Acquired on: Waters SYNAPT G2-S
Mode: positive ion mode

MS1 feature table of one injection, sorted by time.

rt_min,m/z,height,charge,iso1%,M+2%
9.77,724.2495,9.9e3,-,-,-
9.77,686.2243,9.6e3,-,-,-
9.77,748.4815,9.6e3,-,-,-
9.77,694.7646,9.4e3,-,-,-
9.77,705.8486,8.6e3,-,-,-
9.77,642.3953,7.8e3,-,-,-
9.77,846.5415,7.4e3,-,-,-
9.77,800.1011,6.8e3,-,-,-
9.77,170.0965,6.2e3,-,-,-
9.77,767.8151,5.6e3,-,-,-
9.86,718.4496,1.7e4,-,-,-
9.86,706.4404,1.7e4,-,-,-
9.86,820.5128,1.4e4,-,-,-
9.86,802.5033,1.2e4,2,62,-
9.86,719.4437,1.2e4,2,71,-
9.86,743.6721,1.0e4,-,-,-
9.86,807.5068,1.0e4,-,-,-
9.86,639.3989,1.0e4,-,-,-
9.86,781.9934,9.8e3,-,-,-
9.86,849.5314,9.5e3,-,-,-
9.86,710.4605,9.0e3,-,-,-
9.86,743.8704,8.8e3,-,-,-
9.86,731.8668,8.8e3,-,-,-
9.86,767.9799,8.3e3,-,-,-
9.86,741.9683,8.1e3,-,-,-
9.86,782.6866,7.8e3,-,-,-
9.86,759.9788,7.6e3,-,-,-
9.86,747.0684,7.5e3,-,-,-
9.86,678.9326,7.4e3,-,-,-
9.86,634.3906,7.1e3,-,-,-
9.86,708.6466,6.7e3,-,-,-
9.92,680.4216,1.7e4,-,-,-
9.92,697.4323,1.7e4,-,-,-
9.92,689.4311,1.7e4,-,-,-
9.92,705.4431,1.6e4,-,-,-
9.92,687.4365,1.5e4,-,-,-
9.92,734.4636,1.5e4,-,-,-
9.92,782.5648,1.4e4,-,-,-
9.92,696.4414,1.3e4,-,-,-
9.92,658.4107,1.2e4,-,-,-
9.92,641.4019,1.2e4,-,-,-
9.92,727.0533,1.2e4,-,-,-
9.92,654.4081,1.1e4,-,-,-
9.92,672.9176,1.0e4,-,-,-
9.92,725.8619,9.0e3,-,-,-
9.92,696.8462,8.6e3,-,-,-
9.92,773.8814,8.2e3,-,-,-
9.92,718.0486,7.9e3,-,-,-
9.92,798.5072,7.0e3,-,-,-
9.92,735.8520,6.4e3,-,-,-
10.00,749.4720,1.7e4,2,57,-
10.00,671.4203,1.4e4,-,-,-
10.00,707.2673,1.2e4,-,-,-
10.00,795.5122,1.2e4,-,-,-
10.00,823.5151,1.0e4,-,-,-
10.00,738.6637,1.0e4,-,-,-
10.00,746.2767,9.0e3,-,-,-
10.00,664.9176,8.9e3,-,-,-
10.00,806.5009,8.3e3,-,-,-
10.00,737.6690,8.0e3,-,-,-
10.00,813.5190,7.7e3,-,-,-
10.00,690.2566,7.6e3,-,-,-
10.00,717.8496,7.3e3,-,-,-
10.00,624.3870,6.7e3,-,-,-
10.00,745.2934,6.5e3,-,-,-
10.00,697.2617,6.4e3,-,-,-
10.07,785.4903,1.6e4,1,59,-
10.07,747.4688,1.6e4,-,-,-
10.07,776.4859,1.4e4,-,-,-
10.07,662.4149,1.4e4,-,-,-
10.07,657.4115,1.3e4,-,-,-
10.07,784.4998,1.2e4,-,-,-
10.07,700.4466,1.1e4,-,-,-
10.07,698.4505,1.1e4,-,-,-
10.07,744.4772,1.1e4,-,-,-
10.07,754.4893,8.4e3,-,-,-
10.07,707.4561,8.1e3,-,-,-
10.07,699.9312,7.1e3,-,-,-
10.07,728.8652,6.6e3,-,-,-
10.15,740.4631,1.4e4,-,-,-
10.15,661.4181,1.3e4,-,-,-
10.15,690.4408,1.3e4,-,-,-
10.15,720.8540,1.1e4,-,-,-
10.15,684.4249,9.6e3,-,-,-
10.15,712.2477,8.9e3,-,-,-
10.15,729.6550,8.7e3,-,-,-
10.15,715.9542,8.5e3,-,-,-
10.15,750.0699,8.1e3,-,-,-
10.15,720.2583,8.0e3,-,-,-
10.15,709.6074,7.6e3,-,-,-
10.15,667.9140,7.3e3,-,-,-
10.15,719.2729,7.1e3,-,-,-
10.15,720.6536,6.7e3,-,-,-
10.15,697.9431,6.6e3,-,-,-
10.15,766.8856,6.4e3,-,-,-
10.15,789.0004,6.0e3,-,-,-
10.21,719.8618,7.9e3,-,-,-
10.21,749.2788,7.8e3,-,-,-
10.21,706.6337,7.7e3,-,-,-
10.21,750.4732,7.6e3,-,-,-
10.21,685.0920,6.0e3,-,-,-
10.21,694.9286,6.0e3,-,-,-
10.21,666.4268,5.5e3,-,-,-
10.21,723.9480,4.8e3,3,143,-
10.27,701.4477,1.1e4,-,-,-
10.27,777.4996,1.1e4,-,-,-
10.27,824.5373,9.6e3,-,-,-
10.27,731.4716,9.2e3,-,-,-
10.27,804.5212,7.9e3,-,-,-
10.27,668.4251,7.7e3,-,-,-
10.27,703.2435,6.9e3,-,-,-
10.27,790.3051,6.5e3,-,-,-
10.27,760.8861,6.4e3,-,-,-
10.27,769.6910,5.6e3,-,-,-
10.27,773.6830,5.1e3,-,-,-
10.35,739.4771,1.2e4,-,-,-
10.35,722.6617,7.5e3,-,-,-
10.35,693.9394,7.3e3,-,-,-
10.35,663.2415,6.9e3,-,-,-
10.35,819.5219,6.8e3,-,-,-
10.35,692.2584,6.1e3,-,-,-
10.35,694.1052,5.9e3,2,83,-
10.35,687.5906,5.7e3,-,-,-
10.35,781.6947,5.0e3,-,-,-
10.35,711.9462,5.0e3,-,-,-
10.35,694.6326,4.7e3,-,-,-
10.35,703.7770,4.4e3,-,-,-
10.42,718.4578,1.2e4,-,-,-
10.42,730.4645,9.1e3,-,-,-
10.42,693.4482,7.6e3,-,-,-
10.42,661.4268,7.0e3,-,-,-
10.42,656.4123,6.9e3,-,-,-
10.42,744.2681,6.7e3,-,-,-
10.42,710.4483,5.7e3,-,-,-
10.42,802.5169,5.7e3,-,-,-
10.42,738.9575,5.5e3,-,-,-
10.42,735.0632,5.3e3,-,-,-
10.42,689.2667,4.6e3,3,85,-
10.42,692.4254,4.5e3,-,-,-
10.50,735.4683,1.0e4,-,-,-
10.50,772.4977,9.5e3,-,-,-
10.50,702.4509,9.0e3,-,-,-
10.50,756.4864,8.4e3,-,-,-
10.50,759.4889,6.6e3,2,74,-
10.50,780.5056,6.6e3,-,-,-
10.50,726.8528,6.2e3,-,-,-
10.50,835.5366,5.7e3,-,-,-
10.50,696.9368,5.5e3,-,-,-
10.50,783.5083,5.1e3,-,-,-
10.50,665.2491,5.1e3,-,-,-
10.50,671.9258,5.1e3,-,-,-
10.50,780.3138,4.8e3,-,-,-
10.50,717.2525,3.7e3,-,-,-
10.56,697.4411,9.6e3,-,-,-
10.56,734.4729,9.5e3,-,-,-
10.56,764.4839,8.6e3,-,-,-
10.56,733.4790,7.0e3,-,-,-
10.56,726.6577,6.1e3,-,-,-
10.56,721.6183,6.0e3,-,-,-
10.56,801.5145,6.0e3,-,-,-
10.56,688.6319,5.8e3,-,-,-
10.56,763.6910,5.1e3,-,-,-
10.56,728.1265,4.5e3,-,-,-
10.64,788.4898,6.9e3,-,-,-
10.64,756.0733,6.6e3,-,-,-
10.64,686.4446,6.2e3,-,-,-
10.64,765.5001,5.9e3,-,-,-
10.64,717.8540,5.7e3,-,-,-
10.64,717.0581,5.5e3,-,-,-
10.64,754.8851,5.4e3,-,-,-
10.64,714.1165,5.3e3,-,-,-
10.64,806.5212,4.9e3,-,-,-
10.64,724.4786,4.8e3,-,-,-
10.64,793.8992,4.8e3,-,-,-
10.64,738.7922,4.6e3,-,-,-
10.64,753.8919,4.5e3,-,-,-
10.64,709.0467,4.4e3,-,-,-
10.64,695.2854,4.4e3,-,-,-
10.64,689.4461,4.4e3,-,-,-
10.64,744.9736,4.3e3,-,-,-
10.64,716.8592,4.3e3,-,-,-
10.64,724.8739,4.2e3,-,-,-
10.64,801.7122,3.9e3,-,-,-
10.64,692.0308,3.9e3,-,-,-
10.70,758.5668,1.2e4,-,-,-
10.70,712.4545,9.6e3,-,-,-
10.70,749.4786,8.2e3,-,-,-
10.70,780.5488,7.3e3,-,-,-
10.70,695.4481,6.9e3,-,-,-
10.70,682.4290,6.9e3,-,-,-
10.70,763.4974,5.6e3,-,-,-
10.70,674.2607,5.0e3,-,-,-
10.70,678.8379,4.4e3,-,-,-
10.70,649.4111,4.2e3,-,-,-
10.70,803.5204,4.2e3,-,-,-
10.70,708.0562,3.8e3,-,-,-
10.70,757.8844,3.7e3,-,-,-
10.76,754.4913,5.4e3,-,-,-
10.76,805.5146,5.1e3,-,-,-
10.76,699.4354,5.1e3,-,-,-
